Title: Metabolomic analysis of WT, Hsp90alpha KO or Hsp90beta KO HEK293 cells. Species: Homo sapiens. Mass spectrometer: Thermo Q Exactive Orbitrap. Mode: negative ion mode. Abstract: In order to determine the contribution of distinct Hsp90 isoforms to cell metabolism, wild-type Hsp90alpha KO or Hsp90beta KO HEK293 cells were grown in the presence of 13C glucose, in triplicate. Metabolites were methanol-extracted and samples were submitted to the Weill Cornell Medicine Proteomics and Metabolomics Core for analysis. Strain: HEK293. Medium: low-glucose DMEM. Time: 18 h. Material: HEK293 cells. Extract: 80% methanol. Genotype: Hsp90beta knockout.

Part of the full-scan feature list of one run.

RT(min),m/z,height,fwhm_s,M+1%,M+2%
14.94,138.020,3.4e6,34,-,-
14.94,345.009,1.7e6,32,-,-
14.94,338.989,1.1e6,30,9,-
14.94,155.002,3.6e5,57,-,-
14.97,89.024,2.6e6,10,-,-
14.97,341.999,5.3e5,29,-,-
15.01,92.035,8.5e5,94,-,-
15.01,129.019,7.4e5,23,-,-
15.03,173.009,1.7e6,16,10,20
15.14,89.024,2.5e6,26,-,-
15.16,145.098,4.2e6,8,-,-
15.25,145.098,5.4e6,6,6,-
15.27,138.020,3.3e6,6,-,-
15.27,216.928,6.0e5,123,-,-
15.33,422.088,1.2e6,14,17,7
15.40,89.025,2.4e6,6,-,-
15.44,128.035,4.2e6,24,-,-
15.53,521.983,1.0e6,18,16,21
15.53,527.000,6.7e5,17,16,6
15.57,138.020,3.4e6,19,-,-
15.57,173.104,2.6e6,8,-,-
15.70,271.081,3.8e5,21,-,-
15.72,173.104,4.2e6,15,7,-
15.72,89.025,2.5e6,5,-,-
15.85,138.020,3.4e6,10,-,-
15.93,138.020,3.3e6,5,-,-
15.93,177.040,1.5e6,5,-,-
15.93,579.030,5.7e5,14,20,9
16.02,248.023,9.6e5,18,-,-
16.20,155.002,3.7e5,12,-,-
16.22,196.895,3.7e5,84,-,-
16.42,176.936,1.2e6,116,-,-
16.44,128.035,4.0e6,5,-,-
16.46,138.020,3.3e6,5,-,-
16.46,92.035,7.4e5,5,-,-
16.46,75.009,6.6e5,28,-,-
16.53,121.029,5.8e5,422,-,-
16.55,155.002,3.6e5,28,-,-
16.57,119.035,6.1e6,132,-,-
16.57,177.040,1.6e6,54,-,-
16.59,89.024,2.5e6,11,-,-
16.68,178.973,9.2e5,114,3,-
16.73,128.035,4.0e6,22,-,-
16.73,92.035,7.4e5,22,-,-
16.75,138.020,3.4e6,22,-,-
16.75,194.906,5.1e5,59,-,-
16.88,112.986,1.1e6,15,-,-
16.99,116.929,1.8e6,63,-,-
17.03,128.035,3.9e6,16,-,-
17.12,342.044,1.0e6,17,13,5
17.14,320.062,6.8e6,16,13,5
17.14,302.052,1.6e6,16,13,5
17.14,75.009,6.5e5,38,-,-
17.16,419.988,3.7e5,13,20,8
17.19,138.020,3.5e6,22,-,-
17.27,92.035,7.4e5,38,-,-
17.29,155.002,3.6e5,28,-,-
17.32,138.020,3.5e6,16,-,-
17.32,124.040,4.3e5,413,-,-
17.36,177.040,1.7e6,38,-,-
17.38,128.035,4.0e6,16,-,-
17.38,89.024,2.5e6,22,-,-
17.38,112.986,1.2e6,16,-,-
17.45,221.025,7.7e5,179,-,-
17.47,141.017,4.6e6,121,4,-
17.47,201.026,6.3e5,131,-,-
19.26,141.017,5.4e5,14,4,-
19.26,217.003,3.6e5,14,6,1
19.37,96.970,7.7e5,7,-,-
19.42,96.970,9.7e5,4,-,-
19.42,83.025,5.1e5,14,3,-
19.42,98.025,4.9e5,6,5,-
19.42,119.035,3.8e5,10,-,-
19.58,96.970,5.9e5,8,-,-
19.58,119.035,4.2e5,8,-,-
19.58,83.025,3.7e5,8,-,-
19.81,83.025,7.9e5,7,8,-
19.81,85.004,3.5e5,4,-,-
19.83,126.965,8.9e5,14,-,-
19.83,106.041,4.6e5,5,-,-
19.83,92.025,4.2e5,4,-,-
19.83,145.963,3.9e5,9,-,-
19.94,117.019,6.1e5,16,5,-
19.96,106.041,8.1e5,6,-,-
19.96,92.025,6.3e5,6,-,-
19.96,97.041,6.1e5,6,-,-
19.96,96.970,4.9e5,5,-,-
19.96,99.020,4.5e5,6,-,-
19.96,113.036,4.5e5,8,-,-
19.96,95.025,4.4e5,6,-,-
19.96,84.009,4.2e5,6,-,-
19.96,107.025,3.9e5,6,-,-
19.96,90.010,3.6e5,6,-,-
